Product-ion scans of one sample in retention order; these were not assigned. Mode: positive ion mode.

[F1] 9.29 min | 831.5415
#Ion m/z;int
133.0856;77
184.0712;164
283.2627;55
311.2926;341
312.2942;120
573.4825;137
574.4888;71
575.5006;55
831.5441;9999

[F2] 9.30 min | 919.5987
#Ion m/z;int
133.0850;1077
184.0722;576
283.2594;2138
311.2942;9999
312.2975;2917
365.1107;576
443.3745;576
481.2560;613
599.5048;965
616.5162;688
831.5358;995
833.5593;860
834.0660;1099
834.5748;673
901.6395;591
916.5526;778
919.5976;4577

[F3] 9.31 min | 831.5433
#Ion m/z;int
133.0811;98
184.0722;430
283.2609;211
311.2943;765
312.2963;265
337.2738;119
573.4885;215
574.4891;180
828.8631;106
831.5435;9999

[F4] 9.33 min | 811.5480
#Ion m/z;int
124.9995;217
133.0826;293
146.9784;298
177.1112;269
184.0723;9999
185.0751;549
283.2611;269
311.2928;3747
312.2997;311
626.5786;392
627.5868;207
681.6552;272
750.5825;353
809.6362;327
811.5421;3210

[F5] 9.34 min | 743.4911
#Ion m/z;int
133.0850;90
134.0893;90
184.0727;586
283.2635;98
306.2791;3054
307.2825;820
308.2899;225
311.2956;304
312.2949;193
313.2816;127
337.2739;101
599.4968;593
600.5096;212
601.5223;140
739.8145;127
740.1460;96
740.4821;101
741.4443;164
743.4906;9999

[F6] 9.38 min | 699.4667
#Ion m/z;int
81.0697;471
184.0725;2029
263.2335;1103
283.2669;483
311.2943;841
337.2734;1289
338.2801;543
598.4940;859
599.5035;9999
600.5044;3825
601.5162;1587
603.5257;591
697.4550;608
699.4667;4111

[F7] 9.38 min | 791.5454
#Ion m/z;int
124.9988;119
184.0721;3047
185.0753;322
311.2952;309
312.2967;201
788.6176;125
789.5359;471
789.6162;70
790.0344;346
791.5488;9999

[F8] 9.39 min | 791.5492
#Ion m/z;int
124.9989;104
184.0725;4951
185.0757;424
311.2941;351
312.2955;170
788.5284;169
788.6187;150
789.5322;457
789.6192;142
790.0352;504
791.5488;9999

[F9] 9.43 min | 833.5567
#Ion m/z;int
121.1007;497
133.0842;685
177.1091;679
184.0726;1960
261.2133;447
283.2616;1127
311.2940;5073
312.2989;1551
313.2701;955
314.2766;508
317.2428;646
573.4880;4992
574.4874;1540
575.5087;508
577.5186;988
831.5439;1463
833.5594;9999

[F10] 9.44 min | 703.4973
#Ion m/z;int
184.0721;1918
185.0750;129
311.2955;129
312.2958;74
603.5353;82
699.9786;121
700.4670;93
703.4958;9999

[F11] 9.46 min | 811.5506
#Ion m/z;int
146.9813;383
184.0725;9999
185.0786;266
283.2606;497
311.2929;2673
312.2962;649
626.5989;287
750.5743;337
751.5113;235
751.5829;359
809.5354;266
811.5442;5585

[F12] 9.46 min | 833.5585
#Ion m/z;int
133.0875;774
177.1090;604
184.0739;1633
283.2594;1345
311.2943;4265
312.2949;1627
573.4830;2204
574.4859;892
575.5005;1155
577.5153;590
597.4138;1339
830.7355;558
831.5287;1076
833.5597;9999

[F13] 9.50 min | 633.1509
#Ion m/z;int
167.0574;147
208.0362;152
223.0637;753
224.0646;297
225.0598;548
226.0530;139
227.0435;152
281.0448;203
283.0432;168
285.0090;552
286.0053;302
287.0095;313
299.0633;574
300.0670;295
301.0575;447
342.0267;147
343.0146;138
355.0688;608
356.0690;709
357.0641;1048
358.0720;315
359.0452;226
360.0306;168
361.0229;176
372.1046;159
373.0895;284
375.0773;150
633.1498;9999

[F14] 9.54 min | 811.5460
#Ion m/z;int
109.0985;302
133.0856;712
184.0728;9999
185.0775;882
283.2658;731
311.2942;3344
312.2982;716
313.2745;592
549.4879;337
809.5632;337
809.8480;538
811.5464;7426

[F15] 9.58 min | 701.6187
#Ion m/z;int
105.0705;597
124.9974;320
131.0841;392
184.0722;9579
185.0754;567
311.2920;246
355.2977;969
356.3037;347
367.2947;328
384.3262;9999
385.3272;3137
386.3377;364
401.3522;3222
402.3567;857
403.3590;219
600.5058;1118
601.5115;392
665.5959;1826
666.6042;868
667.6090;306

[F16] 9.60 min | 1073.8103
#Ion m/z;int
184.0684;77
283.2621;659
284.2684;346
285.2640;110
311.2939;912
312.2951;483
987.6475;162
988.1394;109
988.6652;103
1069.7854;153
1070.7808;189
1070.8552;162
1071.7939;106
1073.8058;9999

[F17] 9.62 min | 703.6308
#Ion m/z;int
125.0004;158
184.0721;5019
185.0766;409
311.2918;170
384.3252;949
385.3304;323
401.3522;341
402.3530;120
575.5043;111
576.5159;106
577.5137;134
603.5349;103
665.5967;236
666.5998;158
701.4907;152
703.6320;9999

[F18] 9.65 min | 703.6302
#Ion m/z;int
125.0007;381
184.0725;9999
185.0779;531
311.2931;435
384.3252;1186
385.3288;669
401.3491;417
402.3589;213
575.5008;286
603.5326;406
665.5952;220
666.6012;306
682.5999;299
701.4714;218
703.6291;1885

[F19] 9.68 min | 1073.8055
#Ion m/z;int
133.0820;65
184.0727;62
283.2629;551
284.2656;255
285.2751;63
311.2933;713
312.3000;299
575.5012;56
988.1543;83
988.6465;78
989.1661;64
1069.7784;83
1069.8475;121
1070.7710;114
1070.8540;127
1071.7841;92
1071.8320;93
1073.8044;9999

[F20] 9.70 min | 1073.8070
#Ion m/z;int
283.2625;495
284.2644;299
311.2944;571
312.2978;408
313.3031;69
575.5057;54
988.1525;92
988.6505;89
1069.8542;229
1070.7804;104
1071.7836;62
1073.8042;9999

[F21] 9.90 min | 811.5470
#Ion m/z;int
184.0724;9999
185.0753;342
283.2608;441
311.2932;3354
312.2948;723
575.5069;381
754.1346;359
754.4877;826
809.5231;480
809.8524;593
811.5432;9257

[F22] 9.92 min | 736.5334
#Ion m/z;int
164.0047;433
184.0720;438
304.2658;403
306.2843;558
311.2945;1368
339.2927;463
599.5128;582
736.5338;9999

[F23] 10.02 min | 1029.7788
#Ion m/z;int
89.0588;120
133.0871;351
283.0161;267
283.2617;799
284.2667;250
311.2947;938
312.2969;612
575.5078;245
576.5013;102
857.5025;163
858.5230;276
943.6292;233
944.1213;241
944.6239;195
1025.7355;106
1025.8213;149
1026.8196;144
1027.8353;100
1029.7799;9999

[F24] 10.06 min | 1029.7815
#Ion m/z;int
133.0853;124
283.0180;141
283.2606;382
284.2673;206
311.2943;646
312.2947;476
457.2327;156
575.5029;127
804.5566;69
858.5180;100
943.6140;155
944.1238;231
944.6336;128
1025.8149;119
1026.8154;128
1027.5173;71
1027.5813;95
1027.7523;75
1029.7783;9999

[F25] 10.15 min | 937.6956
#Ion m/z;int
133.0842;698
177.1130;271
239.1467;211
283.2636;1671
284.2670;419
311.2950;1371
312.3009;567
325.3034;211
855.5729;213
856.0728;364
877.7148;237
882.8846;488
883.2191;551
883.5560;443
883.8921;261
884.2275;253
884.5673;216
935.5948;256
935.9112;551
937.6954;9999

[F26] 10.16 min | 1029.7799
#Ion m/z;int
283.2620;374
284.2656;305
311.2946;639
312.2964;334
457.2357;50
1025.7489;60
1025.8325;98
1026.7615;92
1026.8258;88
1029.7782;9999

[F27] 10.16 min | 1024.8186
#Ion m/z;int
133.0835;266
283.0175;1369
283.2620;9320
284.2654;2228
311.2940;9999
312.2942;1960
313.3033;318
327.2880;302
355.3219;304
443.3637;223
575.5001;259
576.5045;332
852.6968;209
857.5183;670
858.5211;309
943.6262;236
944.6332;225
971.2889;227
1024.8192;3266

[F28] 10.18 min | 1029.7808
#Ion m/z;int
283.2625;469
284.2646;200
311.2948;533
312.2978;263
313.3007;74
944.1175;57
1025.7631;83
1025.8224;77
1026.7616;97
1026.8313;67
1029.7783;9999

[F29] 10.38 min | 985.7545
#Ion m/z;int
133.0866;119
283.2619;402
284.2634;211
311.2955;777
312.2942;248
927.2515;145
927.5883;190
927.9312;176
981.7139;117
983.6740;142
983.7382;156
985.7531;9999

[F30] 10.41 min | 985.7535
#Ion m/z;int
283.2647;577
284.2642;327
311.2942;538
312.2976;432
926.9259;157
927.2503;142
927.5789;122
927.9287;116
981.7080;112
981.8036;119
982.8098;123
983.7321;155
985.7527;9999

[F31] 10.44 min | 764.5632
#Ion m/z;int
184.0715;268
311.2917;123
578.5231;131
761.5333;107
762.5323;110
764.5649;9999

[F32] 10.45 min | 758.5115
#Ion m/z;int
184.0723;9999
185.0788;263
276.2693;245
311.2951;1752
312.2950;607
756.5540;704
758.5151;6699

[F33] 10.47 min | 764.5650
#Ion m/z;int
184.0727;1177
195.0045;400
311.2930;984
577.5111;391
764.5642;9999

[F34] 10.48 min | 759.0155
#Ion m/z;int
184.0723;9999
185.0759;561
311.2910;1655
312.2967;658
756.5498;774
759.0164;6620

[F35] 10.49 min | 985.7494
#Ion m/z;int
283.2607;408
284.2660;269
311.2934;454
312.2967;275
981.7428;56
981.7964;85
982.7234;84
982.8033;93
983.7253;70
985.7526;9999

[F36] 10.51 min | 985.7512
#Ion m/z;int
283.2641;461
284.2658;209
311.2942;409
312.2977;291
313.3005;81
982.7282;80
982.8062;82
983.7395;77
985.7526;9999

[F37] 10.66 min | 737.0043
#Ion m/z;int
184.0708;323
311.2932;2017
312.2984;662
733.5599;265
735.4556;290
737.0020;9999

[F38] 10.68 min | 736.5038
#Ion m/z;int
311.2955;1459
495.2707;200
567.3260;328
623.3884;376
679.4433;197
733.5533;253
736.5010;9999

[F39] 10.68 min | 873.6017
#Ion m/z;int
311.2951;287
563.3748;264
573.4899;416
575.4963;279
621.4145;208
687.6237;208
871.5665;403
871.9145;238
873.6022;9999

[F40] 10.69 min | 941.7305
#Ion m/z;int
133.0850;158
283.2640;319
284.2672;203
311.2941;475
312.2936;293
599.5051;140
938.7090;200
939.6130;327
939.7042;277
941.7244;9999

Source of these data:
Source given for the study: food metagenome
Acquired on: maXis
Sample: material: food; method: C18 reverse phase, positive ESI, maXis Impact HD; extract: ethanol-water
Title: GFOP - Food - Plate1-26;28
